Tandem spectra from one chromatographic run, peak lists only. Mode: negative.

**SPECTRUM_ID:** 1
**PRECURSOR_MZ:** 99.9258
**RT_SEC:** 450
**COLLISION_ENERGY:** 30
peak_mz|Abund
73.0293|0.01
73.0592|0.01
97.9087|0.01
99.9258|1.00

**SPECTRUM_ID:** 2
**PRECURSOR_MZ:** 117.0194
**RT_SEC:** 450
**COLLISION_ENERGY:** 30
peak_mz|Abund
99.9257|1.00

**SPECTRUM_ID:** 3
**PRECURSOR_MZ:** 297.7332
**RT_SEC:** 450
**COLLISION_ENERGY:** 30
peak_mz|Abund
134.8946|1.00
136.8917|0.39

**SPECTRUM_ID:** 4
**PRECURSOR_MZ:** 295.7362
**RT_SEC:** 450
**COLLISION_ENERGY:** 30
peak_mz|Abund
132.9002|0.07
134.8947|1.00

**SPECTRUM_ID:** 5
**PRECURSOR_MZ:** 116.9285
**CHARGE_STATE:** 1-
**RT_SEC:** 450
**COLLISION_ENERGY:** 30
peak_mz|Abund
99.9257|0.02
116.9285|1.00

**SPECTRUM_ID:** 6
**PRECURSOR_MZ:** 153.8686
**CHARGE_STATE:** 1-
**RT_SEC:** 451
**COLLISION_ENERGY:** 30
peak_mz|Abund
112.0402|0.02
153.8685|1.00

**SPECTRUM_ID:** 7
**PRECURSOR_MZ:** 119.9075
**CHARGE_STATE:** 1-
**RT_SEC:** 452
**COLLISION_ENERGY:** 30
peak_mz|Abund
59.0139|0.11
61.9884|0.06
117.8539|0.03
119.9076|1.00

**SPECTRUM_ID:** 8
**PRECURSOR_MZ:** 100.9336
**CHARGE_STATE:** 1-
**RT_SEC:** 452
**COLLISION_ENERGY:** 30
peak_mz|Abund
57.0345|0.01
59.0138|0.01
73.0294|0.03
100.9335|1.00

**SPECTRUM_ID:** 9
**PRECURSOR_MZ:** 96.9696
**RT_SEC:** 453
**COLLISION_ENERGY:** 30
peak_mz|Abund
78.9590|0.87
96.9695|1.00

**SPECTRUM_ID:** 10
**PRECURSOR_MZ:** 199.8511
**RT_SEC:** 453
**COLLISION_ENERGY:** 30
peak_mz|Abund
162.8391|1.00
164.8361|0.92
199.8507|0.20

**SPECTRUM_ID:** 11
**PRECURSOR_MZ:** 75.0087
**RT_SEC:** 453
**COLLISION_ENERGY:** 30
peak_mz|Abund
72.9931|0.02
75.0087|1.00

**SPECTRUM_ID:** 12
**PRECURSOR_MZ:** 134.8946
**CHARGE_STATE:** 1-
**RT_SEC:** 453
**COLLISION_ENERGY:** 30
peak_mz|Abund
91.9121|0.01
92.0253|0.01
117.9183|0.01
134.8947|1.00

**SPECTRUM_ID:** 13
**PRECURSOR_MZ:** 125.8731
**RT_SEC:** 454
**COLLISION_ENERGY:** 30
peak_mz|Abund
63.0701|0.02
113.1067|0.02
125.8733|1.00

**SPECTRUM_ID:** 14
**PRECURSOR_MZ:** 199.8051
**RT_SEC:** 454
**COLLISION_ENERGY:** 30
peak_mz|Abund
162.8392|0.55
164.8362|0.47
199.8050|1.00

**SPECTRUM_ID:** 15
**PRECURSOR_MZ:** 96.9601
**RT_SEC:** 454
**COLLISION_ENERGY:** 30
peak_mz|Abund
78.9590|1.00
96.9603|0.98

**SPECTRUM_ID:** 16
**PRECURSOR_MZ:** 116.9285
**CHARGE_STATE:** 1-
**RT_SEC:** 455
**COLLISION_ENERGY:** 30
peak_mz|Abund
73.0294|0.01
99.9257|0.02
116.9285|1.00

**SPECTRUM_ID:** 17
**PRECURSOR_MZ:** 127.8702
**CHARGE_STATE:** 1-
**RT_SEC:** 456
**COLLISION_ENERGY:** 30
peak_mz|Abund
40.9238|0.02
41.9985|0.10
44.0561|0.03
60.9060|0.02
66.0669|0.02
83.9521|0.06
84.9385|0.03
85.0044|0.03
85.0293|0.05
96.9621|0.02
127.8703|1.00

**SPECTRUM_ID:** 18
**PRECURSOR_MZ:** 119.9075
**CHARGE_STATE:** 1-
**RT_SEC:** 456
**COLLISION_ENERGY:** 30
peak_mz|Abund
59.0138|0.11
61.9883|0.03
119.9077|1.00

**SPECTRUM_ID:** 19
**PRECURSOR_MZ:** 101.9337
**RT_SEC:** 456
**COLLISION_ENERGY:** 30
peak_mz|Abund
57.0345|0.02
58.0298|0.05
58.0376|0.02
59.0138|0.03
73.0295|0.05
74.0247|0.04
74.0329|0.03
83.9308|0.06
101.9337|1.00

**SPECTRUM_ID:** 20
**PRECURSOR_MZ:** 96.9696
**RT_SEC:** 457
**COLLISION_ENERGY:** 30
peak_mz|Abund
78.9590|0.91
96.9695|1.00

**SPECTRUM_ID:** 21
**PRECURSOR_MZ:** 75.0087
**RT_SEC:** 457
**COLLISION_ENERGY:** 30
peak_mz|Abund
72.9931|0.02
75.0087|1.00

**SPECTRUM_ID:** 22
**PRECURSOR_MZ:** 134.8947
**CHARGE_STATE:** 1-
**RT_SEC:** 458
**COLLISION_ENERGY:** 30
peak_mz|Abund
56.0617|0.01
76.1026|0.01
91.9122|0.03
134.8946|1.00

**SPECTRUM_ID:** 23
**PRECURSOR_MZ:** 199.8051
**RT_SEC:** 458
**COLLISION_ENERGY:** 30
peak_mz|Abund
162.8392|0.54
164.8362|0.49
199.8050|1.00

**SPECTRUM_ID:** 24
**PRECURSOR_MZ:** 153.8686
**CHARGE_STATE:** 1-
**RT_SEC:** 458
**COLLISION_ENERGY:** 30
peak_mz|Abund
69.9002|0.02
82.0295|0.03
95.8575|0.02
112.0404|0.05
153.8686|1.00

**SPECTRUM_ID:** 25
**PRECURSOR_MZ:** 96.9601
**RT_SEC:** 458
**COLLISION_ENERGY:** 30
peak_mz|Abund
78.9590|0.84
96.9603|1.00

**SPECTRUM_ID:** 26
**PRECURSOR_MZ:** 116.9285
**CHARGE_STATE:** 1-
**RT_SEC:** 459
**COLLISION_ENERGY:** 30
peak_mz|Abund
73.0295|0.02
99.9258|0.02
116.9285|1.00

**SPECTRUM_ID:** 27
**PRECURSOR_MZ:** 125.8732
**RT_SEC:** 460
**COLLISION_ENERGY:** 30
peak_mz|Abund
73.9098|0.01
125.8733|1.00

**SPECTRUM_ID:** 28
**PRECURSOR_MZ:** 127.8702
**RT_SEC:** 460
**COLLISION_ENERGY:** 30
peak_mz|Abund
41.9985|0.04
58.0303|0.02
83.9522|0.03
84.0451|0.02
84.9389|0.02
85.0295|0.03
122.0020|0.02
127.8703|1.00

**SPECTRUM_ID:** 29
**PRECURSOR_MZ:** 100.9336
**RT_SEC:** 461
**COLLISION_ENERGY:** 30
peak_mz|Abund
55.0189|0.01
57.0345|0.03
59.0138|0.05
73.0294|0.15
100.9335|1.00

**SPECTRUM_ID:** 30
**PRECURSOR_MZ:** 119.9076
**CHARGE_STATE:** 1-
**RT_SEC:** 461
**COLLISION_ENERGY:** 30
peak_mz|Abund
52.1264|0.03
59.0139|0.10
59.4559|0.04
61.2928|0.03
106.4836|0.03
119.9075|1.00

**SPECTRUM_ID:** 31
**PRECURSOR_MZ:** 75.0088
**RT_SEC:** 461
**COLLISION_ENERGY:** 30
peak_mz|Abund
72.9931|0.02
75.0087|1.00

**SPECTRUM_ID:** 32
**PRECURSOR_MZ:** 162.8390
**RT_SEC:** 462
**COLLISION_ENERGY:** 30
peak_mz|Abund
44.9981|0.04
45.9050|0.02
59.0137|0.06
73.0293|0.04
74.0328|0.03
91.0553|0.06
118.9925|0.05
119.0504|0.02
119.9076|0.04
125.8729|0.05
126.8737|0.03
127.8704|0.05
162.8392|1.00

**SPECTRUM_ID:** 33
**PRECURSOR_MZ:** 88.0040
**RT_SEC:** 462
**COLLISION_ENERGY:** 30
peak_mz|Abund
41.0032|0.07
43.0189|0.52
44.0143|0.20
64.0559|0.06
88.0042|1.00

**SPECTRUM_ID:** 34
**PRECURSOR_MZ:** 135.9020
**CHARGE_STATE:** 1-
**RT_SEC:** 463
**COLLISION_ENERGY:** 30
peak_mz|Abund
91.9121|1.00
92.9047|0.08
92.9200|0.06
99.9264|0.05

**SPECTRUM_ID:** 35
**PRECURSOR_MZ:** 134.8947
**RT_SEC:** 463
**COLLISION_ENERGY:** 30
peak_mz|Abund
75.0088|0.02
91.9123|0.06
92.0254|0.01
134.8947|1.00

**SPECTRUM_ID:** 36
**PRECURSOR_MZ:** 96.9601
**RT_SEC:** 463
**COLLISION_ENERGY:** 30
peak_mz|Abund
78.9590|0.58
96.9603|1.00

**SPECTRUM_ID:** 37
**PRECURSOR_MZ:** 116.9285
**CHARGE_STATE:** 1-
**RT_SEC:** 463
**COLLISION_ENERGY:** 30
peak_mz|Abund
73.0295|0.02
99.9258|0.02
116.9285|1.00

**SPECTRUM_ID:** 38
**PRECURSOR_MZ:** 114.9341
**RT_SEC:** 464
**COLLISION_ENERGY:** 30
peak_mz|Abund
59.0139|0.03
71.0140|0.01
71.0503|0.01
97.9314|0.02
114.9341|1.00

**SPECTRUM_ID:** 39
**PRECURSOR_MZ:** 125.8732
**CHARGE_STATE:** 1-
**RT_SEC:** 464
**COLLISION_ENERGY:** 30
peak_mz|Abund
41.9985|0.01
69.0200|0.01
125.8732|1.00

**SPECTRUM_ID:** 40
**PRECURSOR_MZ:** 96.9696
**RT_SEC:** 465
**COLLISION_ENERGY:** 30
peak_mz|Abund
78.9590|1.00
96.9696|1.00

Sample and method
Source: Lacticaseibacillus casei
Acquired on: Thermo Orbitrap Exploris 120
Study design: Evolved and wild-type Lacticaseibacillus casei were exposed to hydrogen peroxide oxidative stress for 2 hours. Untargeted metabolomics compared the metabolic pathways of the two strains in positive and negative ion modes.
Sample: dose: 1.5 mM; genotype: wild type; medium: MRS; treatment: hydrogen peroxide oxidative stress; method: negative ion mode, reversed phase; time: 2 hours; material: bacterial cells
Title: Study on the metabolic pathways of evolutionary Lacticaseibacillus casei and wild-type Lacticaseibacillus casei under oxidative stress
